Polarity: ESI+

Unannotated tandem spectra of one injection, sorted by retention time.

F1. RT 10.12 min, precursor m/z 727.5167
peak_mz | Relative intensity
309.280 | 42
495.273 | 31
664.459 | 31
685.437 | 1000
686.440 | 392
687.445 | 80
695.479 | 37
706.137 | 38
724.822 | 270
725.159 | 220
725.496 | 320
725.832 | 334
725.900 | 31
726.000 | 50

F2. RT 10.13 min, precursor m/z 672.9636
peak_mz | Relative intensity
145.089 | 29
283.259 | 53
309.276 | 60
380.746 | 29
512.333 | 28
632.823 | 27
657.175 | 29
669.982 | 37
670.327 | 33
670.462 | 64
670.805 | 46
671.393 | 50
671.451 | 67
672.960 | 1000

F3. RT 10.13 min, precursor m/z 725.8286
peak_mz | Relative intensity
309.279 | 135
439.201 | 40
495.267 | 70
551.328 | 56
552.328 | 42
607.380 | 51
663.454 | 123
664.452 | 66
685.437 | 1000
686.438 | 413
687.440 | 95
694.487 | 47
718.499 | 38
725.829 | 267

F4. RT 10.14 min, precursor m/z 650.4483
peak_mz | Relative intensity
91.068 | 62
133.084 | 52
227.128 | 43
295.166 | 52
306.712 | 59
309.277 | 102
427.229 | 47
479.027 | 48
534.459 | 62
589.998 | 43
633.469 | 43
648.363 | 57
648.465 | 76
650.448 | 1000

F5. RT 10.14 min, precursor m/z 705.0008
peak_mz | Relative intensity
250.173 | 281
267.178 | 569
283.260 | 613
309.279 | 713
389.277 | 338
447.286 | 281
467.813 | 363
612.917 | 294
673.464 | 338
701.472 | 556
701.998 | 294
702.961 | 300
703.474 | 1000
704.991 | 344

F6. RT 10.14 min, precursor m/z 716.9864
peak_mz | Relative intensity
81.030 | 76
101.095 | 66
115.075 | 67
185.115 | 88
186.122 | 66
244.168 | 85
273.195 | 73
283.262 | 92
309.275 | 207
310.285 | 84
685.464 | 122
685.961 | 87
715.481 | 172
716.990 | 1000

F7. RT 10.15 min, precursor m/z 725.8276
peak_mz | Relative intensity
157.127 | 76
309.279 | 409
439.204 | 114
663.451 | 224
664.466 | 123
685.442 | 1000
686.439 | 493
694.475 | 147
694.972 | 93
706.489 | 89
718.510 | 78
723.506 | 76
724.171 | 76
725.832 | 926

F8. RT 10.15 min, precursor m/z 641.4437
peak_mz | Relative intensity
144.979 | 73
197.079 | 76
243.934 | 84
261.129 | 76
337.934 | 102
339.355 | 78
371.164 | 78
596.884 | 94
612.922 | 94
637.947 | 133
638.445 | 240
638.772 | 110
639.422 | 89
641.443 | 1000

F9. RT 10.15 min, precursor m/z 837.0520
peak_mz | Relative intensity
173.078 | 407
309.287 | 148
729.992 | 169
751.503 | 1000
752.008 | 697
752.506 | 243
753.007 | 156
833.544 | 186
833.662 | 158
833.850 | 112
834.056 | 249
834.564 | 167
834.851 | 109
837.057 | 937

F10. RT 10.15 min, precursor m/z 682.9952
peak_mz | Relative intensity
233.229 | 187
283.261 | 202
309.276 | 843
496.268 | 252
650.440 | 202
650.935 | 207
663.452 | 394
664.448 | 480
680.441 | 202
680.509 | 1000
680.980 | 409
681.016 | 611
681.469 | 808
682.989 | 354

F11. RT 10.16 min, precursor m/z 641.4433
peak_mz | Relative intensity
83.084 | 39
133.083 | 37
148.003 | 42
164.997 | 45
309.286 | 75
335.172 | 42
367.237 | 49
614.412 | 42
631.828 | 39
637.935 | 76
638.457 | 52
639.352 | 52
639.488 | 81
641.445 | 1000

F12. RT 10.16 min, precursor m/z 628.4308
peak_mz | Relative intensity
255.066 | 164
257.008 | 151
266.251 | 138
295.162 | 151
297.278 | 170
309.160 | 189
309.281 | 170
341.256 | 226
393.987 | 157
397.994 | 170
465.092 | 195
625.031 | 195
625.420 | 220
628.434 | 1000

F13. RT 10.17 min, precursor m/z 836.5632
peak_mz | Relative intensity
173.077 | 566
253.166 | 109
309.136 | 109
309.279 | 106
707.480 | 123
708.485 | 179
751.505 | 1000
752.011 | 325
752.514 | 289
833.562 | 168
834.207 | 132
834.586 | 165
835.034 | 112
836.561 | 739

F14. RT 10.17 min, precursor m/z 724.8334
peak_mz | Relative intensity
157.104 | 65
309.279 | 287
429.313 | 75
551.318 | 86
585.039 | 65
663.446 | 213
664.457 | 95
685.334 | 75
685.435 | 1000
686.435 | 425
687.441 | 151
694.471 | 81
721.482 | 156
722.487 | 118

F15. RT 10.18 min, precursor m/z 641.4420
peak_mz | Relative intensity
240.134 | 43
261.037 | 41
309.282 | 67
325.159 | 41
459.289 | 35
482.303 | 38
503.087 | 44
637.946 | 64
638.103 | 39
638.459 | 83
638.954 | 46
639.310 | 68
639.461 | 74
641.440 | 1000

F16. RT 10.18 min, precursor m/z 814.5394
peak_mz | Relative intensity
530.411 | 186
729.488 | 682
729.988 | 477
730.496 | 455
730.986 | 268
752.009 | 259
811.059 | 359
811.313 | 200
811.553 | 400
811.792 | 182
812.041 | 495
812.535 | 450
813.021 | 291
814.546 | 1000

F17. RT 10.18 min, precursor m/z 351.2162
peak_mz | Relative intensity
81.068 | 67
119.082 | 59
123.050 | 96
158.007 | 51
175.075 | 72
185.152 | 59
215.070 | 56
226.074 | 72
243.144 | 59
282.174 | 75
331.195 | 72
333.195 | 53
349.186 | 1000
351.213 | 800

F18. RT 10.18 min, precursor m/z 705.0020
peak_mz | Relative intensity
99.078 | 317
309.282 | 1000
353.320 | 331
496.831 | 302
539.361 | 295
651.638 | 381
672.429 | 288
700.736 | 324
701.427 | 590
701.505 | 741
701.975 | 583
702.475 | 338
702.995 | 532
703.480 | 489

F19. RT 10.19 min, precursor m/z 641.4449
peak_mz | Relative intensity
89.059 | 31
265.243 | 29
283.262 | 35
309.281 | 102
355.280 | 40
512.244 | 31
594.648 | 31
637.952 | 40
638.454 | 28
638.490 | 45
638.984 | 65
639.380 | 52
639.459 | 49
641.439 | 1000

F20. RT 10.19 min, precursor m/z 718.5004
peak_mz | Relative intensity
117.093 | 80
185.122 | 73
247.834 | 152
309.276 | 147
554.859 | 72
613.405 | 71
685.964 | 125
686.473 | 85
715.478 | 302
715.820 | 225
715.984 | 79
716.145 | 109
716.485 | 914
716.985 | 1000

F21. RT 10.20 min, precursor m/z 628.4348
peak_mz | Relative intensity
133.976 | 72
136.050 | 81
182.974 | 75
236.995 | 88
309.284 | 140
427.284 | 78
591.284 | 85
615.402 | 75
624.946 | 85
625.037 | 101
625.346 | 121
625.393 | 107
626.393 | 91
628.439 | 1000

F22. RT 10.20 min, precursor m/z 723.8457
peak_mz | Relative intensity
121.103 | 229
309.283 | 662
316.665 | 182
334.887 | 240
382.922 | 203
663.426 | 391
664.460 | 182
685.439 | 1000
685.970 | 229
686.461 | 406
720.464 | 208
720.513 | 208
721.495 | 281
721.586 | 208

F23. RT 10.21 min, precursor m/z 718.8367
peak_mz | Relative intensity
117.091 | 243
371.243 | 113
563.376 | 82
685.479 | 97
685.957 | 202
714.987 | 162
715.490 | 151
715.544 | 85
715.815 | 331
716.150 | 364
716.356 | 82
716.485 | 757
716.902 | 97
716.988 | 1000

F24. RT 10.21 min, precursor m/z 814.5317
peak_mz | Relative intensity
261.185 | 198
287.908 | 189
641.438 | 198
729.487 | 535
730.493 | 277
781.631 | 175
810.555 | 175
811.057 | 350
811.337 | 442
811.561 | 751
811.813 | 300
812.055 | 300
813.022 | 410
814.539 | 1000

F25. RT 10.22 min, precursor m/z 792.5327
peak_mz | Relative intensity
209.075 | 184
309.283 | 390
416.191 | 161
707.481 | 493
707.984 | 731
708.490 | 273
788.527 | 184
789.040 | 265
789.215 | 390
789.510 | 202
789.554 | 466
790.525 | 399
791.027 | 336
792.534 | 1000

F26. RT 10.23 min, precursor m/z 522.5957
peak_mz | Relative intensity
173.078 | 93
190.902 | 39
196.982 | 49
269.103 | 44
283.119 | 39
353.071 | 44
356.712 | 44
357.044 | 40
415.286 | 42
435.990 | 40
487.347 | 49
519.847 | 65
520.363 | 56
522.596 | 1000

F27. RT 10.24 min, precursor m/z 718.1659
peak_mz | Relative intensity
215.147 | 208
227.813 | 147
247.833 | 117
267.174 | 139
641.943 | 139
685.490 | 102
685.965 | 104
699.483 | 108
714.490 | 158
714.992 | 193
715.486 | 370
715.821 | 151
715.979 | 303
716.489 | 1000

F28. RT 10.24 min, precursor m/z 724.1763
peak_mz | Relative intensity
101.095 | 229
175.136 | 260
309.283 | 260
325.212 | 198
438.785 | 286
445.279 | 260
447.297 | 255
487.315 | 219
554.869 | 224
641.426 | 240
663.442 | 229
685.432 | 1000
686.449 | 380
720.489 | 224

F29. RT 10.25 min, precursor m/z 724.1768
peak_mz | Relative intensity
267.170 | 372
305.866 | 791
309.283 | 853
363.906 | 426
429.287 | 442
447.298 | 333
641.947 | 419
685.440 | 1000
686.453 | 372
687.474 | 380
720.485 | 442
721.568 | 582
722.508 | 341
724.168 | 651

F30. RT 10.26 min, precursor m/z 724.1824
peak_mz | Relative intensity
186.122 | 338
267.842 | 252
371.240 | 338
402.932 | 305
439.291 | 278
641.453 | 238
652.650 | 232
685.440 | 1000
686.402 | 252
686.445 | 450
694.450 | 232
720.981 | 238
721.487 | 450
721.547 | 238

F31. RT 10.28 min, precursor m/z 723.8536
peak_mz | Relative intensity
186.128 | 516
244.169 | 419
267.187 | 379
305.881 | 452
309.271 | 1000
389.262 | 379
663.450 | 427
663.966 | 371
685.433 | 943
719.981 | 403
720.503 | 468
720.883 | 371
721.137 | 379
721.481 | 460

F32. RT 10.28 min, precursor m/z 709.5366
peak_mz | Relative intensity
137.111 | 51
197.080 | 43
255.161 | 36
309.284 | 41
705.905 | 35
706.146 | 144
706.478 | 194
706.588 | 39
706.817 | 50
707.048 | 52
707.157 | 93
707.482 | 1000
707.987 | 826
709.532 | 193

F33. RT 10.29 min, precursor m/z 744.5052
peak_mz | Relative intensity
267.173 | 201
291.185 | 201
309.278 | 236
331.217 | 236
487.323 | 230
612.415 | 276
677.585 | 241
725.815 | 218
725.850 | 247
741.489 | 316
741.556 | 270
741.847 | 201
742.864 | 195
744.511 | 1000

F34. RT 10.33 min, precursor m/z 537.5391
peak_mz | Relative intensity
123.044 | 53
168.049 | 49
254.257 | 79
281.293 | 148
282.279 | 1000
283.283 | 159
299.309 | 186
307.163 | 49
361.257 | 54
478.358 | 54
489.808 | 62
535.149 | 51
535.334 | 86
537.538 | 486

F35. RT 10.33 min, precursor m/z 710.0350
peak_mz | Relative intensity
108.084 | 70
175.137 | 100
215.153 | 70
272.186 | 75
331.236 | 73
480.365 | 70
642.525 | 77
706.474 | 133
706.825 | 193
706.970 | 145
707.481 | 1000
707.987 | 848
708.475 | 415
710.031 | 533

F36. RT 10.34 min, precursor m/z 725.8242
peak_mz | Relative intensity
189.050 | 25
206.141 | 20
267.176 | 40
409.267 | 21
621.421 | 20
685.434 | 76
686.443 | 33
687.431 | 22
689.965 | 20
723.497 | 51
723.612 | 51
723.832 | 25
724.004 | 74
725.830 | 1000

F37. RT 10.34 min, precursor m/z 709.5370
peak_mz | Relative intensity
81.030 | 81
83.084 | 81
251.053 | 81
273.191 | 73
317.204 | 71
409.293 | 73
641.521 | 113
706.145 | 169
706.487 | 236
707.010 | 113
707.152 | 122
707.483 | 1000
707.983 | 720
709.530 | 619

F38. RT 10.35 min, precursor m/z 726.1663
peak_mz | Relative intensity
228.823 | 39
685.443 | 96
686.436 | 41
690.849 | 34
722.990 | 39
723.288 | 53
723.488 | 53
723.612 | 81
723.858 | 47
723.982 | 96
724.175 | 88
724.283 | 45
724.506 | 115
726.166 | 1000

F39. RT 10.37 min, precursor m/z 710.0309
peak_mz | Relative intensity
79.065 | 139
293.202 | 195
336.718 | 129
395.012 | 192
525.346 | 139
642.544 | 125
706.479 | 387
706.800 | 157
707.008 | 139
707.469 | 300
707.979 | 592
708.435 | 146
708.498 | 418
710.033 | 1000

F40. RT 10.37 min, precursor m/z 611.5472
peak_mz | Relative intensity
137.060 | 83
184.978 | 83
351.300 | 96
455.252 | 83
541.227 | 102
608.428 | 182
608.751 | 172
608.933 | 135
609.092 | 86
609.294 | 86
609.441 | 318
609.541 | 130
609.946 | 417
611.554 | 1000

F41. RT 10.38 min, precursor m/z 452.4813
peak_mz | Relative intensity
125.093 | 40
167.991 | 30
193.079 | 30
225.075 | 43
284.899 | 40
320.209 | 66
326.156 | 33
364.072 | 46
395.202 | 53
408.980 | 36
435.292 | 36
449.250 | 41
450.282 | 60
452.485 | 1000

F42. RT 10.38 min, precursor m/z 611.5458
peak_mz | Relative intensity
197.072 | 76
209.072 | 79
217.113 | 101
236.137 | 131
237.110 | 79
299.110 | 76
337.163 | 74
570.983 | 85
608.430 | 188
608.940 | 153
609.078 | 150
609.440 | 312
609.948 | 306
611.550 | 1000

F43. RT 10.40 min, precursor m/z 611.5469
peak_mz | Relative intensity
117.088 | 57
241.065 | 85
263.132 | 103
275.161 | 74
309.158 | 69
355.277 | 67
555.384 | 55
608.424 | 69
608.936 | 161
609.100 | 175
609.440 | 306
609.535 | 83
609.949 | 241
611.552 | 1000

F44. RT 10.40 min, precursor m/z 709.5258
peak_mz | Relative intensity
117.090 | 119
197.075 | 128
264.181 | 93
325.169 | 103
531.687 | 109
641.523 | 192
699.481 | 99
703.568 | 103
706.137 | 144
706.784 | 106
707.476 | 317
707.585 | 160
707.982 | 359
709.529 | 1000

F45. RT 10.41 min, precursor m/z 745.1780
peak_mz | Relative intensity
177.147 | 104
244.162 | 93
284.867 | 129
366.843 | 95
524.346 | 98
703.427 | 101
714.085 | 129
738.194 | 95
742.518 | 124
743.192 | 143
743.295 | 95
743.474 | 129
743.509 | 115
745.170 | 1000

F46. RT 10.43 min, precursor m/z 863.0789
peak_mz | Relative intensity
89.059 | 158
351.234 | 208
627.373 | 146
722.244 | 129
779.541 | 146
825.832 | 133
858.817 | 138
859.579 | 333
860.025 | 208
860.075 | 225
860.614 | 342
861.317 | 129
861.551 | 171
863.079 | 1000

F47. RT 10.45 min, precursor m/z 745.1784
peak_mz | Relative intensity
117.087 | 23
273.148 | 30
325.209 | 33
447.293 | 21
571.722 | 24
741.498 | 20
742.478 | 23
742.567 | 23
743.007 | 28
743.191 | 39
743.472 | 28
743.518 | 40
743.607 | 21
745.178 | 1000

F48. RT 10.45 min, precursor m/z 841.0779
peak_mz | Relative intensity
231.135 | 147
299.105 | 147
305.869 | 147
368.173 | 157
437.255 | 152
461.990 | 152
508.964 | 152
532.027 | 211
721.544 | 142
837.087 | 181
837.572 | 314
838.548 | 338
839.556 | 319
841.075 | 1000

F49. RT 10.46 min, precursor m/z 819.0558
peak_mz | Relative intensity
281.126 | 122
283.262 | 156
311.287 | 187
409.252 | 119
467.231 | 134
467.304 | 97
483.268 | 97
541.366 | 97
815.558 | 403
815.640 | 125
816.036 | 250
816.556 | 184
817.240 | 106
819.051 | 1000

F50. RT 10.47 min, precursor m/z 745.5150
peak_mz | Relative intensity
175.122 | 33
186.125 | 51
279.197 | 37
313.194 | 36
325.887 | 39
339.202 | 36
741.893 | 39
742.535 | 44
743.115 | 33
743.196 | 66
743.512 | 55
743.842 | 73
744.010 | 54
745.509 | 1000

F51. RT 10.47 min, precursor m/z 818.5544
peak_mz | Relative intensity
309.280 | 81
724.149 | 90
744.178 | 81
744.831 | 95
763.850 | 112
773.993 | 107
784.048 | 95
787.547 | 124
814.536 | 183
815.568 | 110
816.027 | 105
816.566 | 132
816.637 | 83
818.555 | 1000

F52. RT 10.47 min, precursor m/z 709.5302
peak_mz | Relative intensity
117.089 | 118
215.145 | 118
252.111 | 136
336.727 | 153
374.752 | 112
488.046 | 160
681.114 | 108
689.584 | 112
706.975 | 118
707.390 | 125
707.446 | 112
707.622 | 174
707.981 | 313
709.534 | 1000

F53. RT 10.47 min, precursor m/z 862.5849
peak_mz | Relative intensity
283.260 | 113
325.215 | 86
544.358 | 86
583.905 | 83
649.950 | 80
784.538 | 83
828.484 | 110
842.238 | 116
858.549 | 161
859.063 | 143
859.116 | 83
860.301 | 104
860.601 | 182
862.580 | 1000

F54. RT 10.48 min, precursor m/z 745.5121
peak_mz | Relative intensity
81.032 | 34
305.192 | 32
306.206 | 31
309.283 | 46
344.922 | 39
366.861 | 47
438.791 | 45
447.289 | 33
726.166 | 30
737.519 | 35
743.000 | 46
743.516 | 57
744.000 | 56
745.510 | 1000

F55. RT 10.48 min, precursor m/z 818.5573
peak_mz | Relative intensity
203.027 | 138
309.284 | 118
449.233 | 104
657.497 | 108
662.483 | 121
681.446 | 125
744.950 | 148
784.541 | 145
785.572 | 148
815.062 | 276
815.539 | 141
816.576 | 151
816.655 | 111
818.561 | 1000

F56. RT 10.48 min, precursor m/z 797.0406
peak_mz | Relative intensity
133.097 | 87
210.078 | 84
244.171 | 87
309.132 | 90
739.500 | 84
745.195 | 183
746.960 | 138
793.167 | 102
793.547 | 138
794.527 | 216
794.571 | 117
795.268 | 93
795.501 | 123
797.044 | 1000

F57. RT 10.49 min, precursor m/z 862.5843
peak_mz | Relative intensity
527.272 | 102
577.002 | 102
599.330 | 102
803.197 | 108
827.549 | 152
831.032 | 95
852.895 | 136
859.033 | 130
859.639 | 102
860.098 | 114
860.254 | 152
860.593 | 184
860.934 | 140
862.578 | 1000

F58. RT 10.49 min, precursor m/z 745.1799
peak_mz | Relative intensity
186.123 | 53
305.869 | 33
351.223 | 19
496.319 | 33
641.443 | 25
702.992 | 20
716.473 | 21
742.273 | 32
742.529 | 20
742.872 | 25
742.999 | 30
743.188 | 29
743.530 | 59
745.176 | 1000

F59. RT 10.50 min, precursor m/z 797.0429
peak_mz | Relative intensity
186.140 | 109
309.281 | 60
383.115 | 62
463.265 | 82
745.176 | 161
745.515 | 115
793.167 | 62
793.542 | 99
794.049 | 76
794.383 | 76
794.522 | 83
794.561 | 95
794.633 | 93
797.044 | 1000
